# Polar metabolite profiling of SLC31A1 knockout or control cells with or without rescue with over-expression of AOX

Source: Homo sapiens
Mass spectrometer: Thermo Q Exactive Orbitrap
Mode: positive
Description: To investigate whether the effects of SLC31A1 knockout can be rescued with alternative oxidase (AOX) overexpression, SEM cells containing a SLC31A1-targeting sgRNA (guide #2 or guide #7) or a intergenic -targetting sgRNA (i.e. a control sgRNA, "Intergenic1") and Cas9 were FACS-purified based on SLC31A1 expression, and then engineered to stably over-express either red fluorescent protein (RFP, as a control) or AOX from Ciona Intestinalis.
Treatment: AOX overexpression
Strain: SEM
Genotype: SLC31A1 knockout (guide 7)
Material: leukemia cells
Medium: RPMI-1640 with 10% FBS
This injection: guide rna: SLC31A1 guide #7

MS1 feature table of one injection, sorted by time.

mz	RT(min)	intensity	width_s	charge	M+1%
420.866	18.91	3.5e4	31	-	-
206.067	18.91	3.0e4	47	-	-
132.102	18.91	2.6e4	93	-	-
184.074	18.91	2.5e4	77	-	-
202.108	18.91	2.2e4	83	-	-
193.134	18.91	2.2e4	77	-	-
919.742	18.91	2.2e4	17	-	-
424.863	18.94	2.0e5	31	-	-
146.081	18.94	1.0e5	123	-	-
530.830	18.94	7.9e4	30	-	-
632.844	18.94	7.6e4	28	-	-
636.790	18.94	6.8e4	30	-	-
776.760	18.94	3.9e4	25	-	-
354.894	18.94	3.6e4	30	-	-
758.724	18.94	3.2e4	26	-	-
884.789	18.94	2.8e4	28	-	-
944.723	18.94	2.7e4	31	-	-
552.812	18.97	1.7e5	30	-	-
486.864	18.97	1.1e5	33	-	-
226.180	18.97	1.0e5	108	-	-
676.804	18.97	6.6e4	33	-	-
658.772	18.97	6.5e4	30	-	-
716.825	18.97	6.1e4	31	-	-
592.801	18.97	6.1e4	28	-	-
698.788	18.97	5.6e4	30	-	-
694.841	18.97	3.5e4	28	-	-
860.741	18.97	2.5e4	30	-	-
714.734	18.97	2.3e4	28	-	-
165.113	18.97	2.2e4	73	-	-
698.761	18.97	2.2e4	20	-	-
486.838	18.99	2.1e5	34	-	-
592.827	18.99	7.3e4	26	-	-
720.772	18.99	5.3e4	25	-	-
782.770	18.99	3.7e4	23	-	-
508.846	19.02	8.8e4	31	-	-
614.806	19.02	7.2e4	28	-	-
484.843	19.02	2.4e4	27	-	-
128.915	19.02	2.2e4	28	-	-
654.826	19.04	7.6e4	33	-	-
822.789	19.04	2.8e4	26	-	-
760.785	19.04	2.7e4	20	-	-
777.791	19.04	2.3e4	14	-	-
500.817	19.04	2.1e4	23	-	-
738.808	19.07	4.0e4	30	-	-
906.772	19.07	3.4e4	26	-	-
160.016	19.07	3.2e4	78	-	-
378.878	19.10	3.7e4	33	-	-
312.907	19.12	2.9e4	37	-	-
144.982	19.15	9.2e4	108	-	-
398.871	19.15	2.8e4	56	-	-
328.881	19.15	2.2e4	31	-	-
208.154	19.17	5.9e4	105	-	-
206.943	19.17	3.9e4	61	-	-
358.879	19.17	3.5e4	53	-	-
352.899	19.17	2.3e4	27	-	-
153.091	19.20	2.2e4	89	-	-
464.843	19.20	2.2e4	47	-	-
586.781	19.23	2.2e4	31	-	-
394.851	19.23	2.2e4	51	-	-
194.085	19.25	3.6e4	67	-	-
480.818	19.25	2.7e4	47	-	-
190.108	19.28	4.5e4	104	-	-
226.905	19.28	2.5e4	63	-	-
292.908	19.30	5.3e4	66	-	-
211.097	19.30	2.2e4	67	-	-
169.086	19.33	2.1e4	86	-	-
306.902	19.36	2.3e4	39	-	-
428.842	19.38	2.1e4	36	-	-
322.831	19.41	3.7e4	27	-	-
388.850	19.44	2.6e4	47	-	-
147.055	19.44	2.4e4	58	-	-
128.950	19.44	2.3e4	20	-	-
308.882	19.46	4.0e4	44	-	-
242.878	19.46	2.2e4	44	-	-
240.931	19.49	2.9e4	58	-	-
434.333	19.49	2.7e4	84	-	-
241.155	19.51	3.7e4	102	-	-
141.066	19.51	3.3e4	93	-	-
374.853	19.51	3.1e4	47	-	-
240.142	19.54	2.7e4	92	-	-
304.248	19.54	2.2e4	84	-	-
242.910	19.57	3.9e4	45	-	-
282.839	19.59	4.1e4	30	-	-
338.852	19.59	2.7e4	39	-	-
180.160	19.59	2.3e4	77	-	-
322.878	19.62	3.9e4	50	-	-
284.920	19.62	3.3e4	61	-	-
404.824	19.62	2.6e4	39	-	-
384.879	19.62	2.2e4	45	-	-
382.843	19.64	2.7e4	45	-	-
482.802	19.64	2.2e4	27	-	-
422.838	19.64	2.2e4	47	-	-
466.826	19.67	2.6e4	41	-	-
416.830	19.67	2.3e4	31	-	-
186.912	19.67	2.2e4	55	-	-
226.937	19.70	6.1e4	64	-	-
154.044	19.70	5.0e4	110	-	-
366.868	19.70	2.7e4	52	-	-
202.918	19.72	4.6e4	44	-	-
316.870	19.72	2.6e4	38	-	-
198.149	19.72	2.2e4	70	-	-
300.896	19.75	4.6e4	36	-	-
180.904	19.75	2.3e4	31	-	-
139.075	19.75	2.3e4	69	-	-
139.087	19.75	2.1e4	80	-	-
300.923	19.80	2.3e4	22	-	-
312.900	19.83	5.8e4	30	-	-
462.857	19.83	2.3e4	33	-	-
104.071	19.85	8.0e4	119	-	-
139.018	19.85	4.0e4	73	-	-
217.107	19.85	3.2e4	83	-	-
125.038	19.85	2.3e4	72	-	-
182.078	19.88	1.2e5	61	-	-
340.915	19.88	3.4e4	30	-	-
102.013	19.88	3.3e4	47	-	-
162.076	19.88	2.7e4	96	-	-
237.993	19.90	5.8e4	41	-	-
360.863	19.90	3.6e4	28	-	-
256.984	19.90	2.9e4	22	-	-
434.866	19.90	2.4e4	22	-	-
528.829	19.90	2.1e4	41	-	-
161.050	19.93	2.9e5	66	-	-
143.040	19.93	2.8e5	72	1	5
296.925	19.93	2.0e5	30	-	-
460.821	19.93	3.6e4	34	-	-
214.091	19.93	3.1e4	20	-	-
152.071	19.93	2.8e4	89	-	-
266.915	19.93	2.8e4	31	-	-
165.068	19.93	2.7e4	73	-	-
356.890	19.93	2.3e4	19	-	-
218.949	19.96	1.0e5	52	-	-
186.944	19.96	9.4e4	56	-	-
378.872	19.96	8.5e4	33	-	-
172.133	19.96	8.2e4	113	-	-
362.897	19.96	8.0e4	36	-	-
119.040	19.96	7.9e4	50	-	-
400.855	19.96	4.5e4	33	-	-
213.099	19.96	4.0e4	107	-	-
215.028	19.96	3.8e4	19	-	-
280.983	19.96	3.5e4	16	-	-
120.024	19.96	3.3e4	39	-	-
440.874	19.96	3.0e4	27	-	-
444.846	19.96	2.9e4	23	-	-
216.012	19.96	2.9e4	25	-	-
142.948	19.96	2.8e4	47	-	-
188.129	19.96	2.5e4	78	-	-
297.959	19.98	1.0e5	19	-	-
351.937	19.98	9.2e4	16	-	-
219.983	19.98	5.8e4	34	-	-
418.892	19.98	4.7e4	19	-	-
166.065	19.98	4.3e4	69	-	-
378.899	19.98	3.9e4	14	-	-
202.934	19.98	3.0e4	53	-	-
274.944	19.98	3.0e4	17	-	-
298.994	19.98	2.9e4	19	-	-
141.051	19.98	2.9e4	67	-	-
454.814	19.98	2.6e4	19	-	-
174.001	19.98	2.6e4	19	-	-
